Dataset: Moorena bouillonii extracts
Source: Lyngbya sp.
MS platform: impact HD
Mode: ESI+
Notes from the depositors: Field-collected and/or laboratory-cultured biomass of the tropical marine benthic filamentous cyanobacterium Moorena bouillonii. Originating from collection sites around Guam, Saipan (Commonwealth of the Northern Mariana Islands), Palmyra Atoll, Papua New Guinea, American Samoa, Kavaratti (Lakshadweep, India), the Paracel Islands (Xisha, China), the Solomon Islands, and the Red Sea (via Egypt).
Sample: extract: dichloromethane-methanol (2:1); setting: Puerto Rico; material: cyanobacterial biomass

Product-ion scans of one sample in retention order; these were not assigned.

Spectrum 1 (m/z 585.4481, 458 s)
95.0553	2
123.0163	2
133.0769	2
137.0320	1
195.0787	1
197.0596	2
225.1458	2
269.1220	1
281.2360	8
283.2479	1
305.1600	3
307.1740	5
312.2453	2
319.1510	2
319.2143	4
459.2986	2
558.0198	4
582.4755	6
583.2789	2
583.3560	3
583.4718	22
585.4479	100

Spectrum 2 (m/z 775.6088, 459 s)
222.2080	2
366.2183	1
400.2742	1
463.2990	2
522.4113	2
523.4173	1
562.4454	6
563.4505	2
564.4548	1
566.4093	1
593.2327	3
594.2285	1
595.2385	1
606.4373	4
607.4407	2
623.2204	1
653.2561	7
654.2543	3
655.2489	2
772.5852	2
773.5884	5
775.6082	100

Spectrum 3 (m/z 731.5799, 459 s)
105.0409	1
165.1075	1
235.1149	1
337.2105	1
398.2687	1
400.2755	1
419.2738	2
420.2729	1
420.2982	1
434.2520	1
436.2526	1
448.2913	1
475.3008	1
476.3013	1
611.6541	1
647.3199	1
692.5247	1
728.4590	1
728.5692	3
729.5704	5
729.7283	1
731.5807	100

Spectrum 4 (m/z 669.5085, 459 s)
170.1340	1
184.1501	2
198.1672	2
254.2332	8
255.2370	2
276.2178	1
283.2508	3
290.2342	8
291.2420	1
311.2828	3
312.2866	1
375.2455	1
394.2504	2
400.2834	1
417.2564	2
418.3625	3
650.5526	2
651.5505	1
666.4914	1
666.5364	1
667.5054	3
669.5076	100

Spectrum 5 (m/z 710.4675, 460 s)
281.2343	7
337.2054	3
338.2973	12
362.2976	6
398.2764	100
399.2781	27
400.2740	32
401.2716	6
434.2548	4
436.2545	3
627.4587	4
638.5110	3
674.4895	57
675.4939	21
676.4926	22
677.4888	7
707.5388	5
708.5242	5
710.4639	9

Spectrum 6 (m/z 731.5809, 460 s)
419.2724	3
420.2696	1
434.2537	1
475.2999	1
728.5677	2
729.5700	3
731.5820	100

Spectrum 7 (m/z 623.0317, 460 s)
289.9320	5
331.9429	8
351.9526	5
393.9637	15
395.9580	5
413.9704	9
415.9662	9
455.9817	14
457.9784	6
475.9904	16
476.9942	4
477.9856	35
540.0048	85
541.0085	11
558.0150	29
620.6271	4
623.0317	100

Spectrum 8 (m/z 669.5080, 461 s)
111.0890	2
170.1374	1
184.1503	3
198.1654	3
205.1781	2
254.2337	14
255.2383	2
283.2503	4
290.2331	6
291.2356	1
311.2805	4
375.2468	2
394.2498	2
417.2491	2
418.3591	2
529.3513	1
650.5551	3
651.5542	1
666.5151	2
667.3363	1
667.5197	2
669.5065	100

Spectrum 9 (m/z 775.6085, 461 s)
222.2039	1
322.2305	1
400.2801	1
463.2987	2
522.4113	3
562.4479	3
563.4448	1
566.4023	1
593.2291	4
594.2268	2
595.2313	1
606.4360	4
607.4432	2
621.2344	1
653.2529	9
654.2563	4
655.2527	2
656.2554	1
772.5870	3
772.7667	1
773.5662	3
775.6083	100

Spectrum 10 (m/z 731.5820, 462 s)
419.2726	3
420.2727	1
728.5739	2
729.4683	1
729.5623	2
731.5811	100

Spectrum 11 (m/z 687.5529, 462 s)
148.0506	2
232.1510	3
304.2149	1
349.2625	2
360.2427	6
361.2506	4
375.2437	3
376.2402	2
390.2522	1
393.2420	2
398.2795	3
400.2730	1
434.2537	7
435.2585	2
436.2537	3
656.4609	2
684.5410	3
684.6175	1
685.4404	4
685.5377	5
685.6127	2
687.5524	100

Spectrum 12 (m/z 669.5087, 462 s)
111.0905	2
170.1311	2
181.0637	1
184.1504	3
198.1672	5
205.1786	2
254.2341	22
255.2364	5
276.2155	1
283.2491	3
290.2338	7
311.2837	3
375.2421	4
394.2509	1
417.2576	1
418.3600	3
650.5503	3
651.5634	1
666.5339	2
667.4772	2
667.5302	2
669.5071	100

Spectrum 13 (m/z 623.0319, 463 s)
289.9305	5
311.9354	4
331.9442	15
351.9513	7
353.9475	5
373.9562	4
393.9618	25
413.9693	13
415.9669	10
455.9825	17
475.9890	15
477.9868	30
540.0042	80
541.0023	10
558.0159	27
623.0319	100

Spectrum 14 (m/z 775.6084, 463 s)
254.2381	2
400.2739	2
436.2584	1
463.2993	2
480.3695	1
522.4152	2
523.4161	2
562.4494	3
566.4069	1
593.2289	1
594.2277	1
606.4325	3
607.4423	2
608.4553	2
653.2499	6
654.2559	2
655.2551	2
656.2524	1
771.5878	1
772.5812	6
773.5850	6
775.6084	100

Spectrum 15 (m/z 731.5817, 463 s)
398.2764	1
419.2726	3
420.2777	1
728.4659	1
728.5629	2
728.6395	1
728.7252	1
729.5625	3
731.5815	100

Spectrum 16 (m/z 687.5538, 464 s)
136.0490	1
148.0511	1
232.1526	3
276.2177	1
304.2163	1
349.2635	1
360.2422	5
361.2491	3
362.2510	1
375.2465	3
376.2448	2
393.2452	1
398.2766	1
408.2254	1
434.2568	1
684.4387	1
684.5498	3
684.6151	1
685.4353	3
685.5395	4
685.6190	1
687.5543	100

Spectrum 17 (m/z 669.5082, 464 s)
116.0439	1
170.1328	4
184.1506	5
198.1667	4
199.1723	1
254.2334	23
255.2374	7
283.2526	4
284.2579	1
290.2329	1
304.2153	2
311.2837	5
360.2356	1
375.2412	4
394.2499	1
418.3583	3
419.3646	2
650.5530	3
666.5286	2
667.4846	1
667.5356	2
669.5074	100

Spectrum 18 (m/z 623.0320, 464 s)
248.9643	4
269.9277	5
289.9313	6
291.9258	4
329.9485	4
331.9435	11
351.9521	8
373.9566	5
391.9712	4
393.9646	17
395.9585	4
413.9727	10
415.9655	10
455.9837	12
457.9778	5
475.9905	19
477.9854	29
540.0040	86
541.0060	10
558.0153	27
623.0319	100

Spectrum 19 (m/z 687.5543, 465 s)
138.0300	1
148.0532	1
232.1519	2
236.2218	1
276.2162	1
302.2353	1
304.2133	2
360.2433	3
361.2462	2
362.2525	1
375.2438	3
376.2462	1
390.2557	1
393.2424	1
408.2315	1
684.5408	2
685.4371	2
685.5375	2
687.5541	100

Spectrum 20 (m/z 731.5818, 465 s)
213.1062	1
231.1200	1
400.2809	1
419.2719	3
420.2787	1
453.3265	1
728.5625	2
728.7071	1
729.5665	3
731.5823	100

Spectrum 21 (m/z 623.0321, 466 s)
116.0445	4
269.9236	4
289.9327	6
291.9310	3
331.9446	10
333.9383	4
351.9507	6
353.9460	5
371.9633	3
373.9605	4
393.9646	21
395.9615	4
413.9726	13
415.9681	16
455.9865	20
457.9785	6
475.9911	17
477.9865	35
540.0039	89
541.0070	10
558.0150	30
623.0311	100

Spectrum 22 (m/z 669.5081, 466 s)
83.0537	2
111.0897	2
128.0834	1
170.1345	4
184.1499	3
198.1662	5
199.1681	1
223.1885	1
254.2342	25
255.2382	5
276.2189	1
283.2525	4
304.2083	1
311.2844	7
312.2866	2
375.2413	6
418.3632	4
419.3654	1
650.5441	3
666.5226	3
667.5294	4
669.5070	100

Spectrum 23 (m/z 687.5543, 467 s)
232.1518	1
236.2239	1
276.2180	1
290.2373	1
302.2336	1
304.2133	2
360.2438	2
361.2472	1
375.2436	3
376.2449	1
378.2545	1
390.2566	1
393.2432	1
408.2307	2
684.4414	1
684.5445	1
685.4414	2
685.5357	3
687.5542	100

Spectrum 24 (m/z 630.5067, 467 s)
98.0316	3
116.0438	15
360.2456	6
374.2589	100
375.2627	24
376.2642	4
627.4879	9
628.5037	4
630.5071	16

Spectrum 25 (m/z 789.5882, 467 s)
165.0693	1
268.2427	1
283.2495	1
284.2534	1
337.2087	1
346.1988	1
503.3077	1
504.3109	2
576.4567	2
577.4620	1
593.2318	3
594.2270	1
620.4447	2
621.2332	1
667.2700	8
668.2675	3
669.2704	4
670.2637	1
786.6003	3
787.5868	4
787.6649	1
789.5869	100

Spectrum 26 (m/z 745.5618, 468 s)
213.1044	1
231.1185	1
283.2487	1
284.2529	1
337.2049	1
360.2378	1
406.3223	2
407.3255	1
419.2725	1
467.3467	2
536.4344	1
622.4729	1
655.2595	1
656.6545	1
742.5706	5
742.7200	1
743.5851	4
743.7394	1
745.5615	100

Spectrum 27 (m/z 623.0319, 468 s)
116.0431	5
289.9318	6
290.9161	4
331.9433	9
351.9524	10
353.9459	5
393.9628	19
413.9689	8
415.9679	12
455.9822	13
457.9789	7
475.9904	17
477.9864	33
540.0045	83
541.0065	12
558.0168	29
620.4413	7
621.4324	4
621.5155	5
623.0309	100

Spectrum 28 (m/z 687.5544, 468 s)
232.1526	1
236.2244	1
276.2176	1
304.2141	2
360.2408	2
361.2492	1
362.2177	1
375.2415	3
376.2435	1
390.2580	1
393.2428	1
408.2309	1
684.4447	1
684.5341	1
685.4358	3
685.5413	3
685.6273	1
687.5549	100

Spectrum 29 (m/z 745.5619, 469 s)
105.0404	1
231.1184	1
283.2505	1
284.2553	1
337.2094	1
360.2419	1
406.3235	2
419.2701	1
467.3385	1
595.2313	1
655.2512	1
742.5667	3
743.5905	3
743.7035	1
745.5614	100

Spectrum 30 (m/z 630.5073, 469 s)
98.0300	3
116.0437	14
374.2590	100
375.2628	24
627.4896	4
630.5054	11

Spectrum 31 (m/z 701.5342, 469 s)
195.0824	1
197.0596	1
290.2299	1
356.0631	1
374.2600	2
375.2494	1
390.2529	1
392.2709	1
398.2757	1
400.2724	1
401.2724	1
416.2709	1
417.2679	1
434.2565	1
444.3044	1
698.4509	1
698.5336	3
698.6469	1
699.4302	1
699.5324	3
699.6859	1
701.5347	100

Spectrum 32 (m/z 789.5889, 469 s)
137.0331	1
283.2509	3
284.2561	2
346.2048	4
347.2064	1
504.3080	2
536.4268	2
576.4580	3
593.2305	4
594.2260	1
595.2266	1
620.4426	1
621.2256	2
622.2297	1
667.2711	9
668.2708	3
669.2681	3
700.2026	1
786.5962	2
787.5607	3
787.6348	2
789.5880	100

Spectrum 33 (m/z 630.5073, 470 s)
98.0302	5
116.0436	17
374.2593	100
375.2628	24
630.5063	10

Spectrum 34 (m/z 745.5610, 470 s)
213.1079	1
337.2069	1
360.2415	1
406.3230	2
407.3266	1
467.3459	1
742.5697	2
742.7303	1
743.5865	4
745.5615	100

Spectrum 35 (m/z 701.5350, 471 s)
284.2533	1
290.2307	1
318.2292	1
374.2599	1
375.2486	1
390.2534	1
392.2703	1
398.2798	1
662.4932	1
698.5402	2
698.6520	1
699.4514	1
699.5190	2
701.5344	100

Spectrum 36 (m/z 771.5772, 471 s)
165.0676	1
309.2636	1
310.2717	1
313.2027	1
329.2034	1
401.2654	1
522.4210	1
523.4134	1
562.4407	1
566.4156	1
593.2318	1
606.4285	1
621.2233	1
653.2505	3
654.2599	1
655.2626	1
738.5306	1
768.5581	2
768.6356	1
769.4852	1
769.5617	3
771.5767	100

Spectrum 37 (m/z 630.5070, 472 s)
98.0301	4
116.0435	15
374.2591	100
375.2624	24
627.4899	3
630.5067	10

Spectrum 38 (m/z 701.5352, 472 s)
374.2607	1
390.2554	1
698.5338	1
699.5391	2
699.6345	1
701.5341	100

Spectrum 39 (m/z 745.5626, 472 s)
284.2540	1
337.2057	1
360.2426	1
406.3226	2
407.3293	1
655.2494	1
742.5826	2
743.5881	4
743.7466	1
745.5618	100

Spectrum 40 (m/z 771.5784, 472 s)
309.2682	1
310.2793	1
401.2598	1
562.4415	1
593.2313	1
653.2512	2
654.5235	1
768.5662	1
768.6140	1
769.5793	3
769.6615	1
771.5771	100

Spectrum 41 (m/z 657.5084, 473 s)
98.0307	1
116.0430	5
283.2526	1
374.2596	23
375.2615	5
376.2666	1
654.5226	1
654.6484	1
655.4943	3
655.5567	2
655.6622	1
657.5074	100

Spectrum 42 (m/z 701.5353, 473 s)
318.2329	1
374.2614	1
390.2576	1
698.5518	1
699.5629	1
701.5345	100

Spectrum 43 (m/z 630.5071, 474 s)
98.0304	5
116.0437	15
374.2593	100
375.2635	24
376.2656	4
630.5080	9

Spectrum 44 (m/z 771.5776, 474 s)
310.2677	1
522.4088	1
566.3996	1
653.2498	1
768.5377	1
768.6305	1
769.5634	1
769.6727	1
771.5773	100

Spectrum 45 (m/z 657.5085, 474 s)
98.0303	1
116.0431	2
283.2473	1
374.2598	18
375.2639	4
654.6224	1
654.6564	1
655.4982	2
655.6563	1
657.5079	100

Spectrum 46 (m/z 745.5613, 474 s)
290.2307	1
337.2107	1
360.2418	1
400.2763	1
406.3231	3
407.3311	1
420.2029	1
655.2426	1
685.4258	1
742.4845	1
742.5799	2
743.5908	4
743.7106	1
745.5613	100

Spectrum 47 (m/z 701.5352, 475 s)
246.1670	1
318.2303	1
374.2579	2
390.2544	1
422.2433	1
698.5532	1
699.5315	1
701.5345	100

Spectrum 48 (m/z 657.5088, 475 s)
116.0443	2
283.2483	1
374.2585	11
375.2644	3
404.3486	1
531.3599	1
654.5444	1
654.6546	1
655.4965	1
655.5403	1
655.6683	1
657.5074	100

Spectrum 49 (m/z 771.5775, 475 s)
309.2675	1
310.2700	1
768.6165	1
769.5450	1
769.5839	1
771.5774	100

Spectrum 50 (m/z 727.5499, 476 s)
685.4365	46
686.4399	20
687.4420	4
727.5497	100

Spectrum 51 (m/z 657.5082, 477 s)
116.0436	1
374.2593	7
375.2604	1
531.3625	1
654.5150	1
654.6505	1
655.4980	1
657.5072	100

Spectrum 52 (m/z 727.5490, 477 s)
685.4368	58
686.4410	23
687.4429	6
727.5500	100

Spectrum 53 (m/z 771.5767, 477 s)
110.0439	1
309.2686	1
310.2726	1
768.6238	1
769.4542	1
769.5654	1
769.6354	1
771.5770	100

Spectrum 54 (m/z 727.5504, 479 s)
685.4371	69
686.4408	27
687.4437	9
727.5502	100

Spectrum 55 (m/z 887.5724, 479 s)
531.2373	12
532.2413	4
548.2382	6
549.2453	13
550.2487	6
559.2350	7
560.2435	3
591.2596	87
592.2648	33
593.2643	5
608.2634	24
609.2703	100
610.2743	37
611.2756	11
869.5653	6
870.5641	5
887.5706	60

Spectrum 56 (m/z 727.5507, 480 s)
685.4369	90
686.4405	36
687.4419	10
727.5499	100

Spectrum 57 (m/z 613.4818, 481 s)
105.0418	1
181.0628	1
197.0621	1
255.2249	1
277.2013	1
281.2351	1
295.1439	1
317.2052	1
335.1700	1
336.2128	1
380.3817	1
483.2571	1
487.3379	1
610.4361	1
610.4850	1
611.3726	1
611.5109	2
613.4801	100

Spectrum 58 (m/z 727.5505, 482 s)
685.4364	100
686.4403	43
687.4427	11
727.5494	61

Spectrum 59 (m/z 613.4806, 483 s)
197.0593	1
487.3347	1
610.5057	1
611.2944	1
611.5197	2
613.4805	100

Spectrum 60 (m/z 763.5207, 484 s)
101.0415	100
102.0444	4
102.0983	3
309.2717	7
337.2075	5
338.2167	10
759.5776	5
760.5823	35
760.7129	3
761.5856	8
761.7162	4

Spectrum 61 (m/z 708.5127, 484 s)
197.0572	4
297.2678	6
398.2731	20
400.2723	6
434.2568	7
439.1996	16
495.2627	85
496.2664	36
497.2688	3
551.3257	100
552.3304	39
553.3328	8
607.3896	92
608.3911	34
609.4001	5
663.4546	59
664.4558	31
665.4629	8
676.5082	13
705.5296	6
705.6276	6
706.5360	3

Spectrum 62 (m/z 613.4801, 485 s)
237.0938	1
255.2178	1
487.3328	1
488.3440	1
610.4988	1
611.4589	1
611.5113	1
613.4802	100

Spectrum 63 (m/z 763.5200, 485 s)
101.0416	100
102.0419	3
281.1417	3
309.2686	6
337.2090	6
338.2171	10
759.5745	6
760.5788	39
760.6900	5
760.7597	4
761.5850	14
761.7065	4
